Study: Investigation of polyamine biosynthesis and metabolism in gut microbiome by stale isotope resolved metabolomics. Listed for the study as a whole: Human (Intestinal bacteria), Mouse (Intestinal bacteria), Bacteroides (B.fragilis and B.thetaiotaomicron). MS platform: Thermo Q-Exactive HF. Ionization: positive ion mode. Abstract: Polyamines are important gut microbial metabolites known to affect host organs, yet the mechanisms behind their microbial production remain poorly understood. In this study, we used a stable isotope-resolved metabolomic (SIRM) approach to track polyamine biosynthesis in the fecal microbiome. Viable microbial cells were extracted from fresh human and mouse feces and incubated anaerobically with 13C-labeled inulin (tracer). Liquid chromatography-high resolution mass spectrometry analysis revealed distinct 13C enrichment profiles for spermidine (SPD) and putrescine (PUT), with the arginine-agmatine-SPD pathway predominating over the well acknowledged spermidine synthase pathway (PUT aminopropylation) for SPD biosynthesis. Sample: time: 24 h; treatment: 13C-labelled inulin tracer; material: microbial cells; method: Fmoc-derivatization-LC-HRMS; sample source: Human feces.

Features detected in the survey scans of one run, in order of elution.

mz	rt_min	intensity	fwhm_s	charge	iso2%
128.9507	20.24	2.8e6	2	-	-
299.0612	20.24	1.7e6	4	-	-
135.1167	20.24	1.7e6	3	1	-
153.1272	20.24	1.6e6	3	1	-
116.0527	20.24	1.4e6	3	1	-
371.1006	20.24	1.3e6	4	1	15
121.1012	20.24	1.2e6	3	1	-
143.9588	20.24	1.1e6	2	-	-
279.1587	20.24	1.1e6	3	1	-
281.0506	20.24	1.0e6	2	-	-
171.1489	20.24	1.0e6	3	1	4
114.0914	20.24	9.9e5	3	1	-
115.1118	20.24	9.0e5	3	-	-
136.0213	20.24	8.2e5	3	1	4
130.9663	20.24	7.5e5	2	-	-
137.1323	20.24	7.3e5	3	1	-
139.1115	20.24	7.1e5	3	1	-
129.1274	20.24	7.0e5	3	-	-
184.9853	20.24	7.0e5	3	-	-
161.9692	20.24	6.7e5	3	-	-
93.0702	20.24	6.1e5	3	1	-
106.9922	20.24	6.1e5	2	-	-
143.1429	20.24	6.0e5	3	-	-
224.0628	20.24	5.9e5	3	1	6
114.9563	20.24	5.6e5	2	-	-
140.9510	20.24	5.4e5	2	-	-
298.0810	20.24	5.3e5	3	-	-
205.0857	20.24	5.0e5	3	1	-
116.9720	20.27	6.7e5	3	-	-
115.9642	20.27	1.7e6	3	-	-
104.0496	20.35	1.4e6	4	-	-
99.0807	20.35	1.2e6	4	-	-
91.0394	20.35	1.8e6	2	1	-
81.0704	20.35	1.6e6	2	-	-
136.0214	20.35	7.9e5	2	-	-
140.9510	20.37	6.6e5	2	-	-
116.0527	20.37	1.5e6	5	1	4
79.0548	20.37	1.5e6	4	1	-
121.1013	20.37	1.4e6	6	1	-
101.0964	20.37	1.3e6	4	1	-
171.1490	20.37	1.2e6	7	1	-
115.1119	20.37	8.8e5	4	1	-
129.1274	20.37	7.5e5	4	1	-
184.9854	20.37	7.2e5	4	-	-
85.0653	20.37	7.2e5	4	1	-
87.0809	20.37	7.1e5	4	1	-
83.0860	20.37	6.9e5	4	1	-
93.0703	20.37	6.9e5	4	-	-
143.1429	20.37	6.5e5	4	1	-
97.1015	20.37	5.9e5	5	-	-
99.5126	20.38	2.1e6	4	-	-
115.9642	20.38	1.9e6	6	1	41
143.9589	20.38	1.2e6	4	-	-
114.0915	20.38	1.2e6	4	-	-
108.5177	20.38	8.8e5	4	-	-
116.9720	20.38	8.4e5	7	-	-
100.5103	20.38	8.1e5	3	-	-
114.9564	20.38	7.4e5	4	-	-
161.9693	20.38	6.6e5	4	-	-
205.0857	20.38	6.0e5	7	-	-
102.1280	20.38	6.0e5	4	-	-
225.0601	20.38	5.5e5	7	-	-
145.9543	20.38	5.4e5	3	-	-
300.0604	20.38	5.4e5	7	-	-
111.1170	20.38	5.3e5	4	-	-
281.0507	20.40	1.0e6	7	-	-
89.0602	20.43	2.7e6	3	-	-
135.1167	20.43	1.9e6	7	-	-
91.0394	20.43	1.8e6	3	-	-
371.1008	20.43	1.8e6	7	1	17
153.1273	20.43	1.8e6	2	1	-
116.0528	20.43	1.5e6	1	-	-
279.1588	20.43	1.3e6	7	1	-
114.0915	20.43	1.1e6	2	1	-
130.0080	20.43	1.1e6	2	1	3
106.9922	20.43	8.7e5	2	-	-
136.0214	20.43	8.5e5	4	-	-
130.9664	20.43	8.5e5	2	-	-
107.0858	20.43	8.3e5	1	-	-
137.1324	20.43	7.4e5	2	1	-
129.1274	20.43	7.2e5	1	1	-
139.1116	20.43	7.2e5	2	1	-
93.0703	20.43	7.1e5	1	1	-
298.0814	20.43	7.1e5	7	-	-
224.0627	20.43	7.0e5	7	1	-
176.9717	20.43	6.7e5	1	-	-
143.1429	20.43	5.7e5	1	-	-
214.0894	20.43	5.4e5	7	1	5
299.0786	20.43	5.3e5	7	1	3
299.0614	20.44	2.8e6	7	-	-
115.1119	20.44	9.5e5	2	-	-
89.0602	20.50	2.3e6	3	-	-
91.0394	20.50	1.9e6	3	-	-
116.0528	20.50	1.7e6	3	-	-
79.0548	20.50	1.6e6	3	1	-
101.0964	20.50	1.3e6	3	-	-
115.1119	20.50	1.0e6	3	-	-
108.0527	20.50	9.7e5	3	-	-
107.0857	20.50	9.3e5	3	-	-
130.9664	20.50	8.2e5	3	-	-
